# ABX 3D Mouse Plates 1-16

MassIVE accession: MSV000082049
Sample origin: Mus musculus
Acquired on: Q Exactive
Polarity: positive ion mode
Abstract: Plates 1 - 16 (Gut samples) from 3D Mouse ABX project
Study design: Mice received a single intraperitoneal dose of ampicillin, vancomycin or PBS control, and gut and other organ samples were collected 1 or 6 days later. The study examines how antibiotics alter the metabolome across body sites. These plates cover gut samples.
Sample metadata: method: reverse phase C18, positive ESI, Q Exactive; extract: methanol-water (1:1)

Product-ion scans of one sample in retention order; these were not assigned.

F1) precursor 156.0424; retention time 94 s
ProductMz | Height
----- | -----
70.958 | 2
72.937 | 16
74.097 | 17
90.948 | 8
96.969 | 2
102.948 | 2
111.985 | 2
112.052 | 2
113.964 | 18
130.063 | 11
131.975 | 10
132.958 | 10
150.969 | 12
156.042 | 100

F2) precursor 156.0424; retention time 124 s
ProductMz | Height
----- | -----
62.993 | 1
70.958 | 2
72.937 | 26
74.097 | 20
90.948 | 8
111.985 | 2
113.964 | 32
115.964 | 1
126.956 | 2
130.063 | 14
131.974 | 15
132.959 | 9
150.969 | 8
156.042 | 100

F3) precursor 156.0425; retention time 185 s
ProductMz | Height
----- | -----
72.937 | 40
73.076 | 1
74.097 | 18
74.938 | 2
90.948 | 15
108.959 | 2
113.964 | 52
114.965 | 2
115.964 | 3
130.063 | 14
131.974 | 30
132.959 | 5
150.969 | 6
156.042 | 100

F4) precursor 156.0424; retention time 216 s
ProductMz | Height
----- | -----
72.938 | 56
73.076 | 2
73.938 | 3
74.097 | 21
90.948 | 20
108.958 | 5
113.964 | 63
114.966 | 3
115.964 | 10
130.063 | 15
131.974 | 39
132.959 | 3
150.969 | 3
156.042 | 100

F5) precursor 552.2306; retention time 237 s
ProductMz | Height
----- | -----
81.957 | 2
231.900 | 2
308.975 | 3
534.222 | 12
552.231 | 100

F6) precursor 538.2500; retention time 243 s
ProductMz | Height
----- | -----
55.999 | 3
57.906 | 2
90.093 | 3
103.123 | 3
125.964 | 3
148.004 | 100
502.251 | 5
520.239 | 26
538.247 | 24

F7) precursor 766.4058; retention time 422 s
ProductMz | Height
----- | -----
55.071 | 4
88.998 | 10
123.057 | 6
139.077 | 5
153.112 | 6
298.004 | 6
299.196 | 100
402.144 | 25
536.890 | 8
574.463 | 6
766.411 | 21

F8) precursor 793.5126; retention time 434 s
ProductMz | Height
----- | -----
319.194 | 100
320.199 | 6
337.205 | 99
338.209 | 9
393.231 | 43
394.234 | 3
439.237 | 5

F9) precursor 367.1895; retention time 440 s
ProductMz | Height
----- | -----
116.972 | 37
116.985 | 13
131.001 | 21
157.016 | 11
158.995 | 34
173.011 | 43
174.990 | 51
177.006 | 38
181.053 | 10
189.006 | 66
203.021 | 10
303.147 | 100
321.159 | 44
339.167 | 22

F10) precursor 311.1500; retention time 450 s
ProductMz | Height
----- | -----
131.000 | 30
140.985 | 10
143.001 | 23
157.016 | 17
170.995 | 20
171.032 | 11
174.990 | 55
181.052 | 15
185.011 | 46
189.006 | 100
199.026 | 25
203.022 | 47
209.084 | 10
213.042 | 12

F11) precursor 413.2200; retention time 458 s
ProductMz | Height
----- | -----
131.000 | 40
145.016 | 28
157.016 | 45
166.985 | 35
181.053 | 32
189.006 | 43
195.068 | 38
205.001 | 32
217.037 | 25
231.016 | 38
245.032 | 97
259.047 | 100
273.063 | 54
413.221 | 80

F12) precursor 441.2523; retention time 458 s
ProductMz | Height
----- | -----
98.943 | 3
116.043 | 3
226.745 | 4
249.788 | 3
321.210 | 53
339.221 | 100
340.221 | 4
395.249 | 13

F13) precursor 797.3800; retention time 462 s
ProductMz | Height
----- | -----
250.895 | 2
321.210 | 46
339.221 | 100
340.223 | 2
357.234 | 3
395.246 | 24
441.254 | 12

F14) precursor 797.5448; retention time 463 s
ProductMz | Height
----- | -----
62.069 | 3
119.919 | 3
204.926 | 4
321.210 | 54
339.221 | 100
340.225 | 6
395.248 | 33
441.252 | 18
694.479 | 3

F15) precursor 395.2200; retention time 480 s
ProductMz | Height
----- | -----
116.972 | 36
116.985 | 28
131.000 | 33
145.016 | 26
158.996 | 36
173.011 | 70
174.990 | 88
177.006 | 44
185.011 | 31
189.006 | 90
203.021 | 27
313.166 | 39
331.178 | 100
349.189 | 48

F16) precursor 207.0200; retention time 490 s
ProductMz | Height
----- | -----
115.964 | 100
116.972 | 7
133.975 | 35
156.991 | 4
165.991 | 5
184.002 | 11

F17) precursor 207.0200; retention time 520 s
ProductMz | Height
----- | -----
115.964 | 100
116.973 | 6
133.975 | 43
156.991 | 4
165.991 | 7
184.002 | 12

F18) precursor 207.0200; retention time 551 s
ProductMz | Height
----- | -----
113.964 | 2
115.964 | 100
116.053 | 4
116.972 | 8
133.975 | 39
156.991 | 4
165.114 | 2
165.991 | 9
184.002 | 11

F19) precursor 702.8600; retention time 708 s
ProductMz | Height
----- | -----
90.977 | 50
158.964 | 53
226.952 | 100
294.937 | 2
362.927 | 14
650.090 | 2

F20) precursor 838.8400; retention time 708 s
ProductMz | Height
----- | -----
90.977 | 32
158.964 | 43
226.952 | 100
345.185 | 4
347.798 | 3
348.384 | 3
362.927 | 20
430.911 | 6
496.579 | 4
